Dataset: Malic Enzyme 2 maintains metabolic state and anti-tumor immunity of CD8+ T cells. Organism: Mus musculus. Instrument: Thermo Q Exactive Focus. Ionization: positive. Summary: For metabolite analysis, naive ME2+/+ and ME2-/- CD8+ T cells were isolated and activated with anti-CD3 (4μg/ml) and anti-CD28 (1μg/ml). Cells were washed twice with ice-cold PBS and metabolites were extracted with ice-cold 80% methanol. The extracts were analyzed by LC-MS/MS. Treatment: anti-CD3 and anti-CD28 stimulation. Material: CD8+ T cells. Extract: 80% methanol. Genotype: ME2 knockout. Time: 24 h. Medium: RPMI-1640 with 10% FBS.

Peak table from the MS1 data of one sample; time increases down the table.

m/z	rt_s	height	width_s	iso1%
184.073	868	1.3e5	5	-
324.059	869	2.3e6	5	-
361.078	869	1.1e6	6	-
149.023	869	9.5e5	83	-
300.946	869	6.3e5	7	-
112.050	869	3.7e5	5	-
138.968	869	2.7e5	4	-
338.341	869	2.3e5	9	-
87.092	869	2.0e5	9	-
100.076	869	1.4e5	12	-
199.169	869	1.4e5	10	-
90.091	869	1.3e5	5	-
346.041	871	2.1e6	5	-
294.855	871	1.5e6	5	-
202.886	871	1.2e6	7	-
316.836	871	9.1e5	5	-
469.049	871	8.0e5	5	-
242.878	871	7.3e5	7	-
177.958	871	6.9e5	9	-
283.019	871	6.6e5	6	-
218.984	871	6.4e5	9	-
237.978	871	4.8e5	7	-
354.867	871	4.7e5	7	-
195.968	871	4.5e5	5	-
220.896	871	4.2e5	6	-
243.026	871	2.1e5	5	-
260.870	872	1.3e6	7	-
256.899	872	1.0e6	6	-
376.857	872	9.7e5	6	-
182.902	872	8.5e5	9	-
474.835	872	8.0e5	9	-
280.879	872	7.3e5	7	-
160.920	872	6.9e5	6	-
424.102	872	6.8e5	5	-
256.890	872	6.3e5	7	-
344.826	872	5.0e5	10	-
275.934	872	4.9e5	6	-
302.946	872	3.6e5	5	-
338.893	872	3.6e5	6	-
297.916	872	3.4e5	5	-
222.001	872	3.4e5	5	-
205.086	872	3.3e5	161	-
302.861	872	3.2e5	8	-
282.852	872	2.7e5	5	-
332.885	872	2.0e5	5	-
203.006	872	1.8e5	5	-
638.758	873	1.9e6	8	-
496.816	873	1.5e6	8	-
616.776	873	1.3e6	9	-
98.984	873	1.2e6	7	-
218.934	873	7.2e5	8	-
364.855	873	6.3e5	6	-
400.837	873	6.2e5	7	-
654.814	873	5.0e5	5	-
116.011	873	4.2e5	6	-
474.825	873	3.9e5	5	-
496.807	873	3.8e5	5	-
322.873	873	3.7e5	6	-
178.008	873	2.6e5	5	-
247.003	873	1.8e5	5	-
818.737	874	2.1e6	5	-
698.778	874	1.8e6	7	-
436.878	874	1.7e6	6	-
540.781	874	1.5e6	8	-
556.837	874	1.4e6	7	-
982.659	874	1.4e6	6	-
324.928	874	1.3e6	7	-
676.796	874	1.2e6	6	-
660.740	874	1.0e6	7	-
960.677	874	1.0e6	6	-
464.785	874	9.1e5	8	-
938.695	874	8.7e5	5	-
878.675	874	8.0e5	7	-
376.849	874	7.7e5	7	-
802.680	874	7.2e5	5	-
796.755	874	7.2e5	6	-
914.651	874	6.4e5	6	-
346.909	874	6.2e5	6	-
183.974	874	5.8e5	5	-
534.854	874	5.2e5	5	-
900.656	874	4.9e5	6	-
834.710	874	4.3e5	7	-
300.937	874	3.1e5	8	-
380.858	874	3.1e5	5	-
884.682	875	2.2e6	6	-
750.729	875	2.1e6	6	-
264.911	875	2.0e6	7	-
322.844	875	2.0e6	11	-
472.000	875	1.9e6	7	-
906.665	875	1.9e6	6	-
840.719	875	1.7e6	6	-
344.910	875	1.7e6	9	-
384.870	875	1.7e6	7	-
442.803	875	1.4e6	10	-
504.828	875	1.3e6	6	-
728.748	875	1.3e6	7	-
758.716	875	1.2e6	8	-
144.952	875	1.0e6	9	-
493.982	875	1.0e6	6	-
286.893	875	9.9e5	11	-
